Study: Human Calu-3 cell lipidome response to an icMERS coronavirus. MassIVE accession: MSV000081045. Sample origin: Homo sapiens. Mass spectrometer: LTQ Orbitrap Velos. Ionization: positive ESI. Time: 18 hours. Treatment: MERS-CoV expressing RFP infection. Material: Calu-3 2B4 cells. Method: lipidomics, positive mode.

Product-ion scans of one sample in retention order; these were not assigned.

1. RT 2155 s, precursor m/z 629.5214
{363.2737, 157} {431.3364, 1923} {461.3344, 247} {475.3990, 737} {487.3982, 157} {517.3969, 3438} {543.4604, 713} {614.4993, 181} {629.5215, 10000}

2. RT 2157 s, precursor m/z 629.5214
{431.3979, 2290} {461.3596, 497} {475.4529, 941} {487.4659, 856} {517.4819, 10000} {518.4972, 1746} {543.5164, 1641}

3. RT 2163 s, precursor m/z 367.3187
{94.9464, 406} {109.0725, 661} {111.1273, 661} {123.1023, 631} {137.0253, 621} {149.1037, 678} {153.1198, 509} {163.1961, 631} {165.2083, 472} {191.2359, 992} {205.1527, 766} {283.2674, 1346} {293.2965, 1167} {307.2992, 510} {309.1945, 1936} {311.3100, 772} {317.3808, 613} {321.3357, 571} {340.0770, 575} {349.3418, 10000}

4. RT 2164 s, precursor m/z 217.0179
{95.1031, 558} {114.9504, 1040} {125.0959, 495} {129.0147, 611} {154.9902, 8389} {157.0167, 4341} {158.1519, 856} {173.1048, 10000} {189.1943, 445} {199.1070, 9409} {200.1253, 544}

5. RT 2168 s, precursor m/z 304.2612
{113.0644, 869} {128.9230, 1275} {142.0083, 575} {155.0878, 507} {163.1526, 439} {164.9616, 1081} {182.1784, 912} {208.1865, 721} {219.0647, 1124} {220.1869, 681} {222.1217, 1108} {227.1241, 561} {234.2769, 442} {241.2689, 794} {244.0974, 1322} {245.1177, 487} {246.1027, 1280} {251.1013, 415} {259.2014, 822} {262.3041, 3861} {277.2005, 3164} {281.0473, 658} {286.2914, 2092} {287.1570, 10000} {288.1688, 1155}

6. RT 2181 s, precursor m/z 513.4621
{104.0810, 1804} {107.9701, 2375} {128.9536, 5435} {129.9039, 1836} {161.1102, 1854} {162.0501, 1993} {164.9208, 3206} {171.1252, 2279} {257.9620, 1859} {261.8683, 1731} {401.4060, 2174} {402.2187, 7424} {458.2823, 10000} {460.2960, 1853}

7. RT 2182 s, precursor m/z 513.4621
{303.1694, 424} {384.6882, 671} {402.3319, 2948} {427.6845, 400} {428.9856, 1451} {441.3517, 937} {453.2663, 792} {455.2908, 1650} {458.4120, 10000} {468.3362, 407} {469.1150, 855} {477.5140, 496} {495.3836, 3287} {496.4118, 3296} {497.4076, 556} {504.2625, 1578} {505.3346, 1116}

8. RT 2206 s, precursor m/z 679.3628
{206.9992, 1936} {302.9607, 683} {313.3868, 1390} {331.3627, 2584} {338.8459, 680} {341.2623, 1391} {379.1949, 616} {399.3693, 917} {476.2917, 1756} {496.4992, 522} {506.8043, 1837} {537.3672, 678} {563.2769, 736} {575.0201, 841} {584.5961, 1780} {591.2295, 1382} {594.7039, 677} {597.8993, 786} {617.6568, 1994} {631.7016, 2417} {638.6196, 1777} {660.8631, 1342} {661.5052, 4083} {662.4891, 10000}

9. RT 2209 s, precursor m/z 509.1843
{223.0191, 1250} {279.0949, 876} {397.1054, 490} {453.1504, 10000}

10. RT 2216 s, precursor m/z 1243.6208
{510.3840, 415} {621.3717, 4851} {622.4471, 10000} {623.4030, 5859}

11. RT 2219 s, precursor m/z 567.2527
{335.1365, 433} {336.1813, 587} {337.1682, 693} {455.1387, 434} {510.2614, 2500} {511.2134, 10000}

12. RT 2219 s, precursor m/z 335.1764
{213.1416, 523} {215.1767, 650} {223.0388, 1747} {243.1942, 4289} {271.2090, 2907} {277.1391, 1165} {279.1365, 10000} {281.2032, 745}

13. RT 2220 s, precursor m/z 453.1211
{222.9799, 2800} {279.0662, 728} {397.0576, 10000} {453.1271, 2427}

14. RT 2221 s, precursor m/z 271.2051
{121.0412, 558} {158.9937, 3960} {215.0818, 10000}

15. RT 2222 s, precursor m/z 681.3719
{621.4123, 10000} {622.4764, 3186} {663.5654, 648}

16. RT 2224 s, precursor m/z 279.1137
{187.1620, 867} {193.0384, 418} {205.0568, 1506} {215.1448, 3906} {223.0521, 10000} {261.1901, 614}

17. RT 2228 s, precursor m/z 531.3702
{211.1015, 1168} {229.1191, 977} {247.1715, 779} {333.2520, 1555} {338.6976, 919} {371.1846, 1074} {413.1062, 1364} {423.6549, 999} {431.3624, 807} {442.2086, 1108} {453.4027, 1566} {458.5020, 792} {459.5535, 1136} {471.1159, 3147} {473.5285, 1935} {475.4889, 1928} {477.4350, 890} {487.2847, 654} {488.4418, 859} {495.5405, 1622} {496.4260, 3024} {497.2455, 668} {503.1750, 1271} {512.7065, 4163} {513.5087, 10000} {514.6096, 3243} {515.4588, 1264} {522.9382, 1219}

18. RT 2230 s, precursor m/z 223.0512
{141.0081, 1366} {142.9929, 1719} {157.1268, 499} {159.0895, 3884} {179.0355, 457} {183.0418, 1005} {195.0920, 439} {205.0590, 10000}

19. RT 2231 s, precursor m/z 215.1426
{158.9756, 10000} {173.0804, 522} {187.1334, 1021} {197.1606, 1449}

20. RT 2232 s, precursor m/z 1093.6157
{248.9950, 900} {305.0477, 952} {361.1716, 4160} {417.2360, 3091} {473.2927, 10000} {621.3618, 3489}

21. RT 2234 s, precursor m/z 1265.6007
{643.4061, 5581} {644.4033, 10000} {645.3990, 5596}

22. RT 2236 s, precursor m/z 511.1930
{223.0520, 2389} {224.0553, 2002} {225.0573, 745} {241.0626, 225} {242.0661, 221} {279.1143, 642} {280.1178, 888} {281.1208, 492} {297.1257, 199} {298.1276, 340} {299.1296, 180} {397.0621, 134} {398.0634, 412} {399.0659, 310} {453.1228, 501} {454.1256, 3287} {455.1287, 2922} {511.1910, 10000}

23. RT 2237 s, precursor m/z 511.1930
{223.0176, 1204} {224.0110, 989} {279.0940, 593} {280.0954, 836} {398.0938, 419} {453.2402, 1742} {454.1699, 10000} {455.1293, 7065}

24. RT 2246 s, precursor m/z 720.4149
{184.0496, 1498} {364.3905, 451} {621.3461, 10000} {702.2006, 616}

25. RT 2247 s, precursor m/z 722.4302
{157.0448, 1201} {184.0849, 5286} {364.3505, 1926} {409.1107, 1219} {456.3079, 1065} {478.3247, 1579} {496.3544, 6708} {581.4447, 1707} {607.4912, 1099} {621.4799, 2388} {622.4606, 2905} {623.5427, 10000} {637.1210, 1377} {638.2145, 2548} {643.8152, 1569} {660.7046, 1247} {661.8075, 1046} {662.7788, 2488} {666.4351, 1635} {669.6608, 1272} {678.4028, 1014} {679.4947, 1103} {685.9805, 1414} {693.1664, 2025} {696.6064, 1458} {703.8005, 4131} {704.7064, 6387} {705.6611, 9177}

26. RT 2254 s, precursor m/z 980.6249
{585.1393, 834} {622.5139, 408} {627.2736, 569} {643.4745, 10000} {725.6685, 548} {736.6793, 580} {837.4938, 403} {869.5941, 764} {874.5150, 427} {895.7003, 1637} {896.5213, 1525} {917.8693, 441} {921.9862, 445} {936.8199, 1295} {963.2419, 541}

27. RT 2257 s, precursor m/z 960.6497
{621.4005, 3909} {622.4361, 10000} {623.4271, 8994}

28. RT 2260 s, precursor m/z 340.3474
{303.3111, 409} {305.3032, 4534} {322.3716, 603} {323.3185, 10000} {340.3488, 1713}

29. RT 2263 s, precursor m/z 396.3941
{128.9534, 840} {159.0804, 1130} {175.0150, 707} {205.0415, 652} {223.0519, 10000} {241.0625, 2137} {284.3310, 1680} {378.3729, 828}

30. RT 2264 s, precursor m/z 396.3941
{123.0838, 507} {130.0000, 626} {209.0796, 404} {211.1969, 636} {223.0072, 4316} {241.0719, 1023} {284.3368, 3284} {286.2852, 600} {298.1281, 619} {306.3349, 1159} {311.0036, 673} {312.0178, 480} {322.2894, 790} {325.3227, 447} {326.2651, 429} {337.3381, 821} {350.3961, 1553} {351.3873, 1081} {352.3914, 453} {361.3191, 529} {368.4301, 1334} {369.3529, 685} {378.3987, 10000} {379.2646, 3311}

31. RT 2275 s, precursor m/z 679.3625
{184.0708, 3968} {195.0936, 1284} {269.0466, 838} {387.2152, 1143} {396.4732, 1054} {440.4357, 817} {443.3463, 1360} {459.5548, 1555} {489.5463, 764} {491.2734, 868} {512.5012, 867} {513.3842, 1230} {517.1783, 1211} {530.5616, 1148} {546.5477, 1201} {582.0517, 2046} {605.4553, 1015} {617.7406, 1558} {618.6827, 959} {619.4002, 822} {621.4428, 1875} {623.5440, 1129} {627.3105, 1107} {634.8296, 3157} {635.6688, 2695} {657.4304, 1639} {661.4978, 10000} {662.5344, 9821}

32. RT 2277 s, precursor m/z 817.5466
{219.1200, 815} {576.2208, 6108} {632.2808, 10000} {688.3163, 2322}

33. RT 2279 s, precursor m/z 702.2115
{207.0378, 990} {223.1268, 3679} {284.3550, 1418} {297.1715, 2230} {314.9884, 1267} {355.1790, 3120} {364.3356, 2075} {371.2062, 8594} {429.1710, 4463} {445.1506, 10000} {463.2182, 1060} {484.3683, 3933} {519.2095, 1815} {524.3752, 868} {567.4796, 623} {617.3123, 2786} {641.7996, 1246} {642.5009, 881} {644.4679, 862} {646.4268, 641} {663.9318, 566} {665.8345, 842} {667.1592, 9067} {679.9139, 824} {684.1771, 1874} {684.7979, 3186} {685.5961, 2177} {692.7347, 743}

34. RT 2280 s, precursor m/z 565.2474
{215.1222, 570} {271.1739, 993} {279.1972, 530} {335.1506, 1428} {453.2165, 608} {509.2039, 10000} {547.5662, 749}

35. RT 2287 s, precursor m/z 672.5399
{475.4617, 3604} {501.5367, 773} {560.4978, 10000} {561.5674, 485} {612.6414, 1870} {613.6827, 559}

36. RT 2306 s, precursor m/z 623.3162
{147.1165, 415} {159.0798, 244} {184.0736, 368} {213.1627, 302} {215.1434, 310} {216.1466, 650} {223.0520, 707} {224.0553, 696} {271.2060, 1068} {272.2087, 1339} {273.2124, 834} {279.1137, 792} {280.1165, 1109} {281.1207, 532} {335.1775, 508} {336.1800, 953} {337.1840, 583} {377.0889, 262} {378.0948, 330} {433.1547, 2421} {434.1574, 3540} {435.1581, 1007} {454.1258, 812} {455.1287, 898} {510.1885, 1303} {511.1922, 2492} {567.2609, 357} {623.3167, 10000}

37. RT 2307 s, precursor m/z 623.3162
{241.2406, 559} {242.1822, 470} {243.2827, 421} {271.3256, 515} {272.2715, 802} {273.2653, 589} {335.2477, 600} {336.3588, 638} {337.3778, 410} {434.2834, 752} {435.3436, 512} {510.2613, 1816} {511.2737, 3508} {566.4072, 3198} {567.3427, 10000} {605.6589, 618}

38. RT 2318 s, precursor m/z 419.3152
{71.0562, 674} {85.0620, 1902} {113.0457, 542} {127.0543, 6646} {141.0840, 549} {149.0353, 777} {261.0839, 963} {275.0999, 10000} {289.1718, 794} {293.1548, 3713}

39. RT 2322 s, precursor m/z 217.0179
{111.0895, 1134} {129.1319, 1635} {133.1745, 501} {135.0439, 854} {149.1509, 613} {154.9953, 7822} {157.1186, 7339} {158.0351, 938} {161.0585, 715} {173.0984, 6177} {175.0901, 2163} {181.1020, 448} {189.2397, 997} {199.0656, 10000}

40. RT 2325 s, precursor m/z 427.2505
{129.0115, 2428} {165.0891, 1043} {178.9393, 4972} {180.8671, 887} {185.1563, 1474} {194.9950, 2263} {211.0522, 1211} {235.1588, 727} {247.1541, 5639} {261.0725, 6204} {262.1754, 1429} {263.1334, 1566} {265.1326, 732} {269.2753, 10000} {279.1691, 2993} {283.2807, 769} {287.2468, 3007} {297.3339, 1532} {315.2637, 4709} {329.2384, 7768} {330.2740, 1811} {343.1191, 746} {345.2281, 2504} {346.1074, 864} {347.1626, 3549} {367.2873, 1819} {369.2462, 801} {409.4344, 6168}

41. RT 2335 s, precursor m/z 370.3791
{116.9679, 892} {128.9537, 582} {195.0360, 5449} {300.3256, 831} {352.3573, 10000}

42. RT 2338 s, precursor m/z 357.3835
{135.1151, 418} {161.0959, 425} {232.2314, 533} {265.1664, 468} {269.1252, 1234} {270.2348, 469} {276.0433, 559} {283.1764, 668} {298.2155, 531} {312.3833, 10000} {339.2870, 3381} {340.0660, 575} {341.0494, 522} {357.3856, 9653}

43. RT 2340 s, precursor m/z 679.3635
{184.0158, 1050} {285.0525, 1224} {367.3238, 826} {405.4011, 1219} {421.7412, 1050} {465.5416, 847} {533.5999, 1086} {534.4814, 984} {581.0854, 1357} {594.0444, 2095} {594.9382, 1401} {605.6014, 1021} {615.6340, 1737} {616.7391, 804} {618.6769, 2419} {619.5750, 1409} {621.1000, 5547} {621.8314, 809} {623.5253, 1882} {631.1355, 845} {634.2822, 1389} {635.4196, 1513} {643.8227, 1633} {647.7874, 1417} {652.0107, 810} {661.3732, 10000} {662.4980, 8117} {668.7349, 1403}

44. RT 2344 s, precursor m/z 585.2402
{211.1903, 2249} {340.0854, 1478} {566.4549, 724} {568.1441, 10000}

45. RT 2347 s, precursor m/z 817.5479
{185.0739, 534} {219.2556, 1012} {457.2911, 814} {459.3613, 1117} {479.2521, 2849} {481.4474, 439} {507.4731, 1077} {530.7619, 481} {576.3159, 1220} {632.5577, 4519} {634.3306, 544} {663.7114, 574} {688.5097, 10000} {705.6156, 621} {719.6440, 484} {733.1190, 556} {744.4637, 9531} {756.0960, 770} {781.6210, 615} {799.6947, 2004} {800.7252, 2236}

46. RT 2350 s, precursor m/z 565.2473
{215.1839, 450} {271.2278, 963} {335.1844, 923} {480.0545, 411} {509.2314, 10000} {546.7586, 820} {547.5809, 1544} {548.5189, 916}

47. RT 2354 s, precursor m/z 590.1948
{308.6699, 667} {397.0166, 483} {427.2559, 589} {433.5312, 438} {447.4095, 566} {517.5453, 538} {527.6146, 526} {529.5319, 708} {531.6821, 478} {545.9177, 763} {571.7565, 2851} {572.6036, 1602} {573.4512, 10000}

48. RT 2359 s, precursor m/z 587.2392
{211.1878, 2268} {213.1571, 403} {340.1166, 431} {341.9944, 1028} {568.7186, 847} {569.6763, 2629} {570.3140, 10000}

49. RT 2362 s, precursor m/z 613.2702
{268.8884, 1242} {331.2144, 1658} {334.3698, 1227} {356.0816, 2353} {357.1384, 2069} {358.1444, 1273} {403.4013, 1923} {414.5076, 1250} {442.3548, 1215} {491.5991, 1473} {515.8323, 2062} {527.9339, 3002} {529.0042, 1927} {531.2021, 1918} {549.6499, 3101} {551.6043, 1537} {553.6380, 1184} {558.0480, 1256} {567.5419, 1608} {569.3179, 1994} {577.6025, 1716} {580.5470, 1141} {588.8593, 2166} {591.7778, 2262} {594.6226, 3187} {595.4707, 10000} {596.4077, 5181} {604.5447, 6845}

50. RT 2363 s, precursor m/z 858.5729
{184.0917, 1199} {303.2391, 884} {371.3243, 1038} {504.3474, 1093} {512.5974, 902} {515.6132, 1140} {524.8342, 1334} {598.5560, 3818} {599.8478, 899} {651.9664, 1031} {659.7065, 3665} {664.5092, 1332} {673.6328, 2634} {682.6589, 1403} {700.4232, 1125} {722.4292, 1285} {728.6372, 2396} {735.7668, 1259} {771.5865, 10000} {773.6196, 2747} {784.4388, 1165} {798.6143, 1403} {799.7902, 1121} {800.8650, 3035} {814.4007, 831} {839.9061, 2642} {840.7675, 1562} {853.1061, 1578}

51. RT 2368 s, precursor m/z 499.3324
{387.2079, 1448} {443.2705, 10000} {499.3330, 1421}
